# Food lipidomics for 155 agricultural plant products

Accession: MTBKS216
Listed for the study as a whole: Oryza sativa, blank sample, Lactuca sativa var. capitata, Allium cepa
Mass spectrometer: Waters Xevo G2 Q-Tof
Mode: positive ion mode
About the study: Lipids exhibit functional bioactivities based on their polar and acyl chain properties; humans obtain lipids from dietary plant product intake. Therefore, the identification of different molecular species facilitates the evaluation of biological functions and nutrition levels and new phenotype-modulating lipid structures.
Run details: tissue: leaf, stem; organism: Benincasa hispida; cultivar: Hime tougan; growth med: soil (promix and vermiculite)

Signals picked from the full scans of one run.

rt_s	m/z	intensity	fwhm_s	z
701	713.4852	3.3e2	1	-
701	129.1047	4.6e2	4	-
701	1022.9561	3.8e2	1	-
701	985.9688	3.3e2	3	-
701	894.5400	6.1e2	3	-
701	756.5392	5.6e2	1	-
701	171.1508	5.3e2	2	-
701	149.9321	1.4e3	2	-
701	872.5678	5.6e2	1	-
701	167.0350	5.3e2	7	-
702	183.1480	7.6e2	14	-
702	714.5162	5.9e2	2	-
702	199.1686	5.3e2	9	-
702	943.9172	4.3e2	4	-
702	392.2943	4.9e2	2	-
702	188.9577	8.4e2	3	-
703	942.9136	5.5e2	4	-
703	427.3807	4.8e2	3	-
703	892.5291	4.3e2	2	-
703	695.4657	3.7e2	3	-
703	129.1007	4.6e2	3	-
703	712.4828	4.4e2	7	-
703	142.1253	7.6e2	1	-
703	871.5859	5.7e2	4	-
703	279.1589	4.8e2	6	-
704	944.9455	1.1e3	2	-
704	114.0914	1.0e3	2	-
704	1022.9709	8.9e2	3	-
704	171.1439	6.4e2	2	-
704	942.9298	3.9e2	2	-
704	985.9710	3.4e2	4	-
704	946.9389	7.0e2	1	-
705	171.1514	5.4e2	4	-
705	536.4308	4.4e2	4	-
705	1023.9764	1.2e3	1	-
705	872.5841	3.9e2	4	-
705	301.2136	3.5e2	2	-
705	111.0916	1.2e3	9	-
705	688.4918	6.5e2	6	1
706	944.9308	1.2e3	6	1
706	871.5528	5.6e2	1	-
706	927.9103	4.9e2	1	-
706	1050.9792	3.8e2	5	-
706	142.1205	3.4e2	6	-
706	537.4377	4.7e2	2	-
706	427.3721	7.2e2	2	-
706	1063.9817	4.1e2	1	-
706	207.1611	3.4e2	4	-
706	1024.9714	6.0e2	3	1
706	279.1495	4.5e2	2	-
706	156.1164	4.2e2	2	-
706	1113.8077	3.5e2	4	-
707	1024.9870	8.4e2	2	-
707	894.5393	5.3e2	1	-
707	338.3395	4.0e2	3	-
707	688.4642	7.4e2	1	-
707	151.1230	5.8e2	6	-
707	780.5523	5.5e2	1	-
707	392.2815	5.0e2	5	-
707	575.5015	3.9e2	3	-
707	137.1054	3.6e2	3	-
707	944.9465	1.2e3	1	-
707	536.4398	7.1e2	2	-
707	129.1029	5.2e2	3	-
707	985.9467	4.9e2	3	-
707	986.9517	6.4e2	2	-
707	690.5041	6.3e2	2	-
707	1114.8071	3.6e2	2	-
708	871.5611	8.6e2	2	1
708	279.0943	4.9e2	2	-
708	987.0050	3.6e2	2	-
708	158.1534	5.1e2	2	-
708	114.0870	6.7e2	3	-
708	1063.9989	4.8e2	3	-
708	758.5678	4.0e2	4	-
709	125.1074	7.8e2	8	-
709	450.3543	5.8e2	5	-
709	688.4881	5.6e2	2	-
709	190.9568	1.1e3	7	-
709	691.4984	5.9e2	2	-
709	139.1237	4.3e2	2	-
709	165.1370	3.4e2	2	-
709	183.1487	8.3e2	10	-
710	167.0311	5.2e2	2	-
710	301.2157	5.0e2	6	-
710	279.1586	5.0e2	12	-
710	872.5822	3.5e2	1	-
710	688.4968	8.0e2	2	-
710	1063.9816	5.9e2	1	-
710	112.1138	3.3e2	2	-
711	1024.9567	6.1e2	3	-
711	142.1246	6.0e2	5	-
711	690.4964	5.4e2	2	-
711	450.3590	3.5e2	2	-
711	690.5121	8.0e2	3	-
711	1067.0328	4.7e2	2	-
711	712.5035	4.0e2	3	-
711	151.1205	8.8e2	2	-
711	427.3751	5.6e2	3	-
711	1048.9648	3.8e2	3	-
711	170.1544	3.4e2	3	-
711	1050.9914	3.1e2	5	-
712	155.1201	4.9e2	7	-
712	118.0885	3.2e2	2	-
712	573.4853	3.2e2	2	-
712	710.4716	3.4e2	2	-
712	871.5631	9.4e2	4	-
712	219.1731	3.3e2	3	-
713	688.4901	8.5e2	8	1
713	690.4980	6.1e2	5	-
713	450.3540	5.1e2	2	-
713	893.5526	4.0e2	2	-
713	142.1212	3.6e2	2	-
713	714.5080	5.6e2	9	-
713	392.2866	4.5e2	3	-
713	149.0239	1.0e3	9	-
713	893.5351	5.0e2	3	-
714	139.0402	5.4e2	1	-
714	1009.9634	4.0e2	3	-
714	158.1538	3.7e2	4	-
714	137.1084	4.2e2	3	-
715	171.1503	8.2e2	6	-
715	872.5899	4.8e2	2	-
715	970.9748	4.3e2	2	-
715	301.2181	4.1e2	2	-
715	207.1580	3.8e2	3	-
715	151.1250	4.4e2	3	-
715	892.5278	4.1e2	3	-
716	871.5677	1.1e3	5	-
716	142.1252	4.4e2	4	-
716	969.9471	4.4e2	6	-
716	715.5033	3.3e2	3	-
716	893.5558	6.1e2	4	-
716	1024.9835	4.5e2	3	-
716	427.3793	4.1e2	3	-
716	824.7568	4.2e2	2	-
716	111.0941	9.6e2	1	-
716	155.1168	5.3e2	1	-
716	714.5087	5.2e2	2	-
717	392.2891	5.6e2	2	-
717	969.9312	6.3e2	3	-
717	968.9276	6.2e2	2	-
717	712.4944	5.1e2	5	1
717	1010.9491	4.2e2	3	-
717	972.9559	4.0e2	2	-
717	199.1726	3.4e2	2	-
717	188.9579	1.2e3	4	-
717	537.4433	3.2e2	3	-
718	170.1290	1.5e3	21	-
718	968.9457	4.2e2	4	-
718	893.5355	9.7e2	3	-
718	155.1147	7.7e2	1	-
718	213.1856	7.0e2	1	-
718	536.4379	5.8e2	3	-
719	139.0488	5.6e2	2	-
719	279.1550	4.0e2	4	-
719	207.1534	3.2e2	2	-
719	199.1681	4.7e2	1	-
719	392.2834	4.3e2	5	-
719	1011.9726	3.9e2	3	-
719	103.1122	3.8e2	2	-
719	892.5128	3.8e2	2	-
719	158.1552	3.8e2	4	-
719	970.9227	3.4e2	2	-
720	688.4978	8.2e2	7	-
720	1012.9909	7.0e2	1	1
720	536.4320	4.6e2	2	-
720	971.9528	4.1e2	2	-
720	689.4917	5.6e2	3	-
720	872.5945	3.9e2	3	-
720	895.5267	3.2e2	2	-
721	183.1463	8.4e2	5	-
721	129.1027	6.8e2	4	-
721	301.2138	5.9e2	3	-
721	338.3411	3.7e2	2	-
721	695.4688	3.1e2	3	-
721	128.1051	8.3e2	3	-
721	690.5036	6.3e2	2	-
721	1011.9936	3.1e2	2	-
722	688.4864	9.9e2	6	-
722	714.5043	5.8e2	2	-
722	710.4555	4.0e2	2	-
722	111.0947	8.6e2	2	-
722	142.1217	5.6e2	3	-
722	894.5377	3.9e2	2	-
722	419.3054	3.2e2	2	-
722	872.5528	4.9e2	3	-
722	971.9616	3.4e2	2	-
723	149.0208	6.6e2	3	-
723	450.3540	5.4e2	3	-
723	279.1606	4.0e2	2	-
723	872.5764	6.1e2	8	-
723	970.9645	5.4e2	3	-
723	714.5170	5.8e2	2	-
723	690.4824	5.4e2	3	-
723	167.0352	4.0e2	3	-
724	114.0913	1.0e3	4	-
724	171.1480	5.8e2	6	-
724	199.1724	5.5e2	3	-
724	207.1603	5.4e2	3	-
724	893.5346	5.1e2	2	-
724	756.5671	3.6e2	3	-
724	128.1072	1.1e3	11	-
724	970.9253	4.1e2	1	-
724	190.9562	8.9e2	6	-
724	118.0845	5.5e2	2	-
724	155.1211	4.8e2	3	-
724	427.3903	4.6e2	2	-
724	545.3552	4.1e2	1	-
724	121.1198	3.9e2	1	-
725	690.4964	7.7e2	2	-
725	217.1067	5.0e2	2	-
725	970.9514	3.1e2	2	-
725	170.1295	1.6e3	5	-
725	392.2844	6.3e2	3	-
726	693.4489	3.7e2	3	-
727	712.4777	4.8e2	2	-
727	894.5277	4.6e2	2	-
727	450.3486	4.3e2	3	-
727	207.1584	4.9e2	9	-
727	155.1202	4.4e2	1	-
728	147.9292	8.8e2	2	-
728	714.5064	5.4e2	6	-
728	894.5474	3.5e2	3	-
728	142.1220	5.4e2	4	-
729	170.1531	4.8e2	3	-
729	712.4908	4.4e2	3	-
729	871.5617	7.8e2	9	1
729	427.3741	4.7e2	7	-
729	171.1181	4.4e2	2	-
729	279.1589	3.9e2	2	-
729	371.3168	3.3e2	2	-
729	688.4988	3.5e2	2	1
729	190.9582	8.9e2	5	-
729	137.1082	4.8e2	2	-
729	688.5102	3.5e2	3	-
730	156.1384	4.4e2	4	-
730	427.3839	4.7e2	3	-
730	758.5684	3.9e2	4	-
730	139.0478	3.8e2	1	-
730	714.4974	4.2e2	4	1
730	129.1004	4.3e2	3	-
730	716.5285	3.8e2	3	-
730	171.1391	3.8e2	2	-
731	695.4556	5.2e2	1	1
731	156.1300	3.9e2	2	-
731	170.1184	3.4e2	2	-
732	279.1622	4.0e2	2	-
732	170.1559	3.4e2	3	-
732	149.0253	8.1e2	2	-
732	871.5785	6.4e2	6	-
732	151.1226	5.2e2	10	-
732	114.0953	4.9e2	2	-
733	199.1672	4.4e2	2	-
733	158.1557	3.7e2	4	-
733	142.1257	4.7e2	2	-
733	758.5821	3.1e2	5	-
733	714.5110	4.8e2	7	-
733	758.5520	3.3e2	3	-
733	183.1412	3.3e2	2	-
734	190.9580	9.0e2	2	-
734	427.3833	3.7e2	2	-
734	920.9175	5.7e2	2	-
734	693.4390	3.2e2	3	-
734	688.5037	3.2e2	3	-
734	427.3638	4.3e2	2	-
734	137.1075	3.8e2	2	-
735	392.2889	6.7e2	11	-
735	716.5181	3.5e2	2	-
735	147.9319	1.3e3	16	-
735	142.1205	4.9e2	2	-
735	151.1255	5.3e2	2	-
735	158.1523	3.3e2	3	-
735	183.1483	1.1e3	4	-
736	690.4970	7.8e2	7	-
736	758.5652	4.2e2	3	-
736	338.3421	3.7e2	4	-
736	129.1040	5.1e2	8	-
736	155.1158	5.5e2	5	-
736	167.0343	4.6e2	1	-
737	962.9569	4.5e2	4	-
737	688.4895	7.5e2	5	1
737	155.1201	4.2e2	5	-
737	338.3353	3.3e2	1	-
738	871.5784	7.0e2	4	-
738	970.9265	6.0e2	3	-
738	427.3790	4.9e2	4	-
738	713.4863	3.5e2	3	-
738	139.1268	3.4e2	2	-
738	151.1193	3.8e2	1	-
738	195.1377	3.6e2	3	-
738	188.9583	9.8e2	3	-
738	893.5410	5.2e2	1	-
738	535.4262	3.3e2	2	-
738	691.4950	3.2e2	6	-
739	872.5691	4.4e2	5	-
739	895.5221	4.5e2	3	-
739	170.1539	3.8e2	1	-
739	165.1350	3.6e2	2	-
739	167.0337	3.3e2	1	-
739	712.4881	7.0e2	3	-
740	948.9495	3.8e2	4	-
740	972.9620	3.8e2	1	-
740	946.9510	5.7e2	5	-
740	301.2174	5.5e2	4	-
740	207.1569	5.4e2	2	-
740	183.1515	6.0e2	2	-
740	920.9344	4.7e2	2	-
741	903.9006	4.9e2	6	-
741	970.9266	1.0e3	2	-
741	690.5083	8.3e2	5	-
741	207.1625	5.5e2	2	-
741	156.1398	4.3e2	8	-
741	714.4987	4.3e2	2	-
741	450.3481	6.0e2	3	-
741	129.1016	5.2e2	2	-
741	972.9494	4.8e2	1	-
741	1059.7891	4.4e2	1	-
741	183.1502	8.4e2	7	-
742	893.5375	5.7e2	7	-
742	971.9148	7.1e2	3	-
742	871.5605	6.7e2	2	-
742	171.1490	5.0e2	2	-
742	536.4439	4.4e2	3	-
743	170.1290	1.4e3	19	-
743	1013.9951	6.6e2	2	-
743	971.9633	4.0e2	2	-
743	149.0244	9.4e2	8	-
743	118.0868	6.9e2	1	-
743	714.5099	5.6e2	3	-
743	167.0359	4.3e2	4	-
743	691.5129	3.4e2	6	-
743	971.9267	7.9e2	2	-
743	690.4990	5.8e2	1	-
743	872.5731	4.0e2	2	-
743	137.1092	3.2e2	3	-
744	139.1214	8.3e2	1	-
744	142.1234	5.8e2	12	-
744	536.4325	3.7e2	2	-
744	1012.9784	3.6e2	3	-
744	169.1373	1.5e3	3	-
744	142.1194	3.7e2	3	-
744	188.9617	9.2e2	2	-
744	712.4895	6.9e2	3	-
744	450.3530	6.3e2	3	-
744	151.1224	5.7e2	5	-
744	894.5468	4.2e2	2	-
744	121.1214	3.1e2	1	-
745	149.9317	1.1e3	31	-
745	199.1776	3.2e2	2	-
745	427.3706	6.2e2	3	-
745	111.0927	1.2e3	7	-
745	695.4519	4.8e2	2	-
745	139.1260	4.0e2	4	-
746	147.9348	8.8e2	4	-
746	170.1536	3.4e2	3	-
746	149.0222	1.0e3	2	-
746	147.9309	1.0e3	9	-
746	158.1548	3.4e2	2	-
746	183.1471	9.4e2	2	-
746	970.9375	5.5e2	3	-
746	279.1587	4.1e2	6	-
746	894.5315	4.1e2	3	-
746	219.1772	3.2e2	3	-
747	973.9600	4.8e2	2	-
747	758.5765	3.3e2	7	-
747	207.1573	3.3e2	2	-
747	156.1347	3.3e2	2	-
747	392.2877	5.4e2	3	-
748	872.5652	4.4e2	2	-
748	158.1573	4.2e2	3	-
748	689.4812	3.4e2	1	-
748	712.4796	4.7e2	2	-
748	719.4520	4.4e2	4	-
748	536.4221	3.8e2	1	-
749	114.0925	8.5e2	7	-
749	171.1480	6.0e2	6	-
749	695.4634	3.2e2	2	-
749	169.1344	1.6e3	12	-
749	780.5312	3.2e2	3	-
749	688.4868	7.9e2	3	-
749	125.1089	7.0e2	7	-
749	199.1703	4.1e2	11	-
749	121.1211	3.4e2	2	-
750	712.4909	4.8e2	4	-
750	894.5240	5.5e2	3	-
750	151.1244	4.7e2	5	-
750	137.1064	3.9e2	3	-
750	190.9581	1.1e3	4	-
750	690.5128	8.7e2	3	1
750	695.4519	3.3e2	1	1
750	139.1261	6.0e2	2	-
750	156.1360	3.4e2	2	-
751	972.9641	7.5e2	7	-
751	449.3315	4.3e2	2	-
751	338.3415	3.1e2	2	-
751	111.0923	1.1e3	13	-
751	128.1077	1.0e3	14	-
752	171.1492	6.7e2	3	-
752	392.2930	5.8e2	2	-
